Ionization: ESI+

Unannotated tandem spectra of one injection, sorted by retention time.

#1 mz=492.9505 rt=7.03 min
<peaks>
(86.096, 1.00)
(110.070, 0.67)
(215.147, 0.63)
(110.077, 0.58)
(158.098, 0.51)
(171.112, 0.46)
(254.103, 0.40)
(440.202, 0.37)
(456.914, 0.37)
(250.122, 0.36)
</peaks>

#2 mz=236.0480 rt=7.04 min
<peaks>
(176.983, 1.00)
(125.006, 0.34)
(106.991, 0.32)
(177.092, 0.28)
(193.031, 0.24)
(129.103, 0.22)
(220.123, 0.21)
(91.052, 0.20)
(181.041, 0.20)
(84.050, 0.20)
</peaks>

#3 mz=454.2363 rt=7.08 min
<peaks>
(250.119, 1.00)
(121.078, 0.96)
(232.104, 0.63)
(187.086, 0.57)
(243.092, 0.35)
(433.674, 0.32)
(389.031, 0.31)
(430.479, 0.30)
(121.069, 0.29)
(310.153, 0.29)
</peaks>

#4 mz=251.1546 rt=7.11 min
<peaks>
(105.069, 1.00)
(234.114, 0.64)
(234.100, 0.31)
(121.076, 0.30)
(130.051, 0.23)
(204.110, 0.23)
(122.096, 0.22)
(104.052, 0.22)
(217.105, 0.19)
(123.114, 0.18)
</peaks>

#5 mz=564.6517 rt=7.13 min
<peaks>
(329.181, 1.00)
(198.087, 0.97)
(216.098, 0.85)
(86.096, 0.77)
(301.190, 0.61)
(301.196, 0.57)
(235.117, 0.52)
(145.062, 0.51)
(358.210, 0.47)
(143.118, 0.42)
</peaks>

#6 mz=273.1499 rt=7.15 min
<peaks>
(213.090, 1.00)
(226.124, 0.96)
(91.055, 0.89)
(178.076, 0.89)
(194.097, 0.62)
(84.043, 0.31)
(166.078, 0.30)
(179.086, 0.30)
(197.126, 0.29)
(174.993, 0.25)
</peaks>

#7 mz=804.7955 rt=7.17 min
<peaks>
(129.101, 1.00)
(313.187, 0.87)
(183.078, 0.83)
(362.202, 0.81)
(186.086, 0.66)
(216.136, 0.47)
(187.143, 0.39)
(530.214, 0.38)
(216.098, 0.37)
(186.099, 0.31)
</peaks>

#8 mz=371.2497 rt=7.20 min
<peaks>
(180.082, 1.00)
(225.098, 0.36)
(177.110, 0.33)
(291.133, 0.26)
(208.073, 0.26)
(227.107, 0.25)
(354.143, 0.24)
(267.097, 0.22)
(315.125, 0.22)
(347.751, 0.22)
</peaks>

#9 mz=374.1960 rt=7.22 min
<peaks>
(228.101, 1.00)
(243.089, 0.85)
(186.089, 0.77)
(180.083, 0.43)
(235.114, 0.43)
(356.163, 0.42)
(168.082, 0.36)
(208.074, 0.35)
(167.072, 0.32)
(182.101, 0.30)
</peaks>

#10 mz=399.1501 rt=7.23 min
<peaks>
(276.111, 1.00)
(250.110, 0.91)
(89.059, 0.85)
(333.098, 0.69)
(329.176, 0.67)
(237.109, 0.65)
(135.947, 0.64)
(327.060, 0.64)
(356.859, 0.64)
(381.154, 0.62)
</peaks>

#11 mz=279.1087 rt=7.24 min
<peaks>
(149.023, 1.00)
(176.986, 0.64)
(201.046, 0.49)
(219.054, 0.47)
(153.956, 0.39)
(171.036, 0.28)
(177.981, 0.28)
(194.996, 0.27)
(95.006, 0.23)
(236.042, 0.22)
</peaks>

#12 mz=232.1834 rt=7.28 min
<peaks>
(173.095, 1.00)
(174.099, 0.35)
(129.070, 0.20)
(105.069, 0.10)
(145.107, 0.09)
(173.118, 0.08)
(135.079, 0.05)
(192.976, 0.05)
(105.035, 0.05)
(130.080, 0.05)
</peaks>
